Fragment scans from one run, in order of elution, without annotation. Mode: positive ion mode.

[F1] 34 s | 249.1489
                  m/z RelativeIntensity [%]
-------------------------------------------
               53.934                     4
               57.951                     3
               72.012                     5
               77.025                     4
              109.857                     4
              111.100                     5
              175.149                     6
              180.894                   100
              189.092                     9
              189.127                     9
              190.107                     5
              191.143                     5
              193.123                     5
              203.108                     7
              203.143                    10
              207.103                     6
              231.101                    11
              231.139                     9
              231.174                     8
              232.128                     7

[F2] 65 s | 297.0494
                  m/z RelativeIntensity [%]
-------------------------------------------
              191.076                     4
              217.092                   100
              235.102                    12
              297.048                    67

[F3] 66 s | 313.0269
                  m/z RelativeIntensity [%]
-------------------------------------------
              163.027                     3
              181.038                     2
              207.053                     8
              231.053                     3
              233.069                    60
              251.080                    44
              313.026                   100

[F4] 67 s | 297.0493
                  m/z RelativeIntensity [%]
-------------------------------------------
              122.071                     3
              191.076                     4
              217.092                   100
              235.102                    12
              297.048                    65

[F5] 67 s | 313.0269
                  m/z RelativeIntensity [%]
-------------------------------------------
              163.027                     3
              181.038                     2
              207.053                     7
              231.053                     3
              233.069                    59
              251.079                    45
              313.026                   100

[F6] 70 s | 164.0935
                  m/z RelativeIntensity [%]
-------------------------------------------
              136.075                     1
              140.062                     1
              146.059                     1
              164.093                   100

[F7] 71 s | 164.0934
                  m/z RelativeIntensity [%]
-------------------------------------------
              122.060                     1
              136.075                     1
              140.062                     1
              146.060                     1
              164.093                   100

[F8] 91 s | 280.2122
                  m/z RelativeIntensity [%]
-------------------------------------------
              120.079                     1
              128.107                     1
              146.116                     1
              159.064                     1
              163.026                     1
              186.148                     2
              204.159                    32
              207.053                     2
              208.057                     3
              233.069                     2
              234.073                    15
              234.096                     1
              234.114                     1
              251.079                     2
              252.083                    12
              262.105                     3
              262.147                     1
              262.201                    14
              280.213                   100

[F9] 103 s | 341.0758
                  m/z RelativeIntensity [%]
-------------------------------------------
              217.092                     2
              261.118                   100
              262.120                    14
              341.074                    29

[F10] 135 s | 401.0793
                  m/z RelativeIntensity [%]
-------------------------------------------
              233.069                     3
              277.095                     7
              321.121                    92
              322.125                    11
              401.078                   100

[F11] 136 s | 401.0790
                  m/z RelativeIntensity [%]
-------------------------------------------
              233.069                     2
              277.095                     6
              321.121                    92
              322.124                    10
              401.078                   100

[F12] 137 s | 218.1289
                  m/z RelativeIntensity [%]
-------------------------------------------
               56.049                    75
               58.065                     4
               70.065                     4
               97.076                    44
               99.091                    20
              118.065                     2
              125.070                    22
              134.045                     2
              146.060                     5
              150.054                     4
              154.122                     8
              158.061                     2
              158.117                     6
              159.091                    27
              161.070                     2
              163.087                     2
              172.075                     3
              172.133                    14
              177.102                     6
              187.086                    33
              190.051                     2
              190.084                     3
              200.069                     6
              200.109                     3
              200.130                     2
              200.166                     2
              203.107                     2
              218.133                   100

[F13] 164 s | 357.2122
                  m/z RelativeIntensity [%]
-------------------------------------------
               82.029                    29
               87.022                    25
               90.875                    25
              106.883                    27
              133.086                    48
              207.156                    27
              213.123                   100
              254.956                    25
              297.180                    32
              324.116                    26
              331.227                    25
              339.096                    54

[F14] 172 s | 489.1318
                  m/z RelativeIntensity [%]
-------------------------------------------
              233.069                     1
              277.095                     2
              321.122                     1
              365.147                     2
              409.174                    36
              410.177                     6
              489.130                   100

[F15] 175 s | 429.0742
                  m/z RelativeIntensity [%]
-------------------------------------------
              233.069                    15
              251.080                    10
              335.101                    99
              336.104                    11
              349.117                    28
              350.120                     4
              429.073                   100

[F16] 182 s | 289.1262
                  m/z RelativeIntensity [%]
-------------------------------------------
              201.112                     7
              289.125                   100

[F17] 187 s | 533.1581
                  m/z RelativeIntensity [%]
-------------------------------------------
              233.069                     1
              277.095                     2
              303.110                     1
              321.121                     1
              365.148                     1
              409.173                     2
              435.188                     1
              453.199                    32
              454.203                     6
              533.156                   100

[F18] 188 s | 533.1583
                  m/z RelativeIntensity [%]
-------------------------------------------
              233.070                     1
              251.081                     1
              277.095                     2
              303.112                     1
              321.122                     1
              365.147                     1
              409.172                     2
              435.189                     1
              453.200                    31
              454.203                     3
              533.156                   100

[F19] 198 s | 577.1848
                  m/z RelativeIntensity [%]
-------------------------------------------
              233.069                     1
              277.095                     4
              303.111                     2
              321.121                     2
              347.137                     1
              409.173                     1
              453.200                     4
              479.216                     2
              497.226                    41
              498.229                    10
              499.231                     2
              577.182                   100

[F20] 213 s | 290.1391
                  m/z RelativeIntensity [%]
-------------------------------------------
              152.891                     5
              168.101                    36
              259.107                    17
              275.113                     5
              290.142                   100

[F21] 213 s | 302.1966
                  m/z RelativeIntensity [%]
-------------------------------------------
               60.081                     2
               63.981                     1
               81.069                     7
               85.028                     3
               85.065                     2
               95.085                     1
               99.044                     4
               99.080                    27
              101.060                     1
              141.091                     2
              144.102                     2
              145.049                     3
              159.101                     4
              170.949                     1
              173.064                     1
              242.081                     1
              242.737                     1
              243.122                    14
              256.191                     2
              266.176                     1
              284.093                     2
              284.130                     1
              284.163                     1
              302.198                   100

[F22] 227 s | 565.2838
                  m/z RelativeIntensity [%]
-------------------------------------------
              565.281                   100

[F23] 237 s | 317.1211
                  m/z RelativeIntensity [%]
-------------------------------------------
              317.121                   100
              317.154                    12

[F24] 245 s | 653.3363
                  m/z RelativeIntensity [%]
-------------------------------------------
              653.334                   100

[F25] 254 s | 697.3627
                  m/z RelativeIntensity [%]
-------------------------------------------
              697.360                   100
              697.462                     4
              697.510                     3

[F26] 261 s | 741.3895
                  m/z RelativeIntensity [%]
-------------------------------------------
              741.385                   100

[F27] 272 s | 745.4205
                  m/z RelativeIntensity [%]
-------------------------------------------
              745.417                   100

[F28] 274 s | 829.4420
                  m/z RelativeIntensity [%]
-------------------------------------------
              829.438                   100

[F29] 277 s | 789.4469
                  m/z RelativeIntensity [%]
-------------------------------------------
              789.443                   100
              789.568                     4
              789.625                     3

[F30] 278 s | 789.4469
                  m/z RelativeIntensity [%]
-------------------------------------------
              789.443                   100
              789.566                     3
              789.624                     3

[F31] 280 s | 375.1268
                  m/z RelativeIntensity [%]
-------------------------------------------
              375.126                    79
              375.162                   100
              375.195                     4

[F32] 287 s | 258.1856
                  m/z RelativeIntensity [%]
-------------------------------------------
              201.127                     1
              258.185                   100

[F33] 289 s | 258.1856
                  m/z RelativeIntensity [%]
-------------------------------------------
              172.042                     1
              198.058                     2
              201.127                     1
              258.185                   100

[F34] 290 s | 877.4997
                  m/z RelativeIntensity [%]
-------------------------------------------
              877.493                   100
              877.640                     3
              877.706                     3

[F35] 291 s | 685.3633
                  m/z RelativeIntensity [%]
-------------------------------------------
              685.360                   100

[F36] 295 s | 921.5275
                  m/z RelativeIntensity [%]
-------------------------------------------
              921.522                   100
              921.680                     4
              921.751                     4

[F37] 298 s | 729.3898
                  m/z RelativeIntensity [%]
-------------------------------------------
              729.386                   100
              729.497                     3
              729.546                     3

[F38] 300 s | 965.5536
                  m/z RelativeIntensity [%]
-------------------------------------------
              965.548                   100
              965.713                     4
              965.793                     4

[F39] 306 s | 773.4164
                  m/z RelativeIntensity [%]
-------------------------------------------
              773.413                   100

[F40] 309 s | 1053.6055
                  m/z RelativeIntensity [%]
-------------------------------------------
              104.072                     1
             1053.599                   100

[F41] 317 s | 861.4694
                  m/z RelativeIntensity [%]
-------------------------------------------
               68.057                     1
               84.936                     1
               98.055                     1
              121.975                     1
              165.795                     1
              261.845                     1
              310.904                     1
              326.887                     1
              379.657                     1
              623.642                     1
              749.717                     1
              861.477                   100

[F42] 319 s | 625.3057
                  m/z RelativeIntensity [%]
-------------------------------------------
              625.302                   100

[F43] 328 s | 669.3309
                  m/z RelativeIntensity [%]
-------------------------------------------
              255.058                   100

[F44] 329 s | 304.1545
                  m/z RelativeIntensity [%]
-------------------------------------------
              182.117                    78
              304.154                   100

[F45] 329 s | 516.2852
                  m/z RelativeIntensity [%]
-------------------------------------------
              117.054                    57
              156.076                   100
              157.079                    28
              238.042                    26

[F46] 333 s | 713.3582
                  m/z RelativeIntensity [%]
-------------------------------------------
              713.353                   100

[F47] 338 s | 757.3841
                  m/z RelativeIntensity [%]
-------------------------------------------
              757.378                   100

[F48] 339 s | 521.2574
                  m/z RelativeIntensity [%]
-------------------------------------------
              520.169                     6
              521.182                    55
              521.255                   100

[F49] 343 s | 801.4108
                  m/z RelativeIntensity [%]
-------------------------------------------
              801.403                   100
              801.583                     3

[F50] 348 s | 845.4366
                  m/z RelativeIntensity [%]
-------------------------------------------
              845.428                   100

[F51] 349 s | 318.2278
                  m/z RelativeIntensity [%]
-------------------------------------------
              229.143                   100
              230.146                    24
              318.229                    15

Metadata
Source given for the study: environmental samples
Instrument: LTQ Orbitrap Elite
Run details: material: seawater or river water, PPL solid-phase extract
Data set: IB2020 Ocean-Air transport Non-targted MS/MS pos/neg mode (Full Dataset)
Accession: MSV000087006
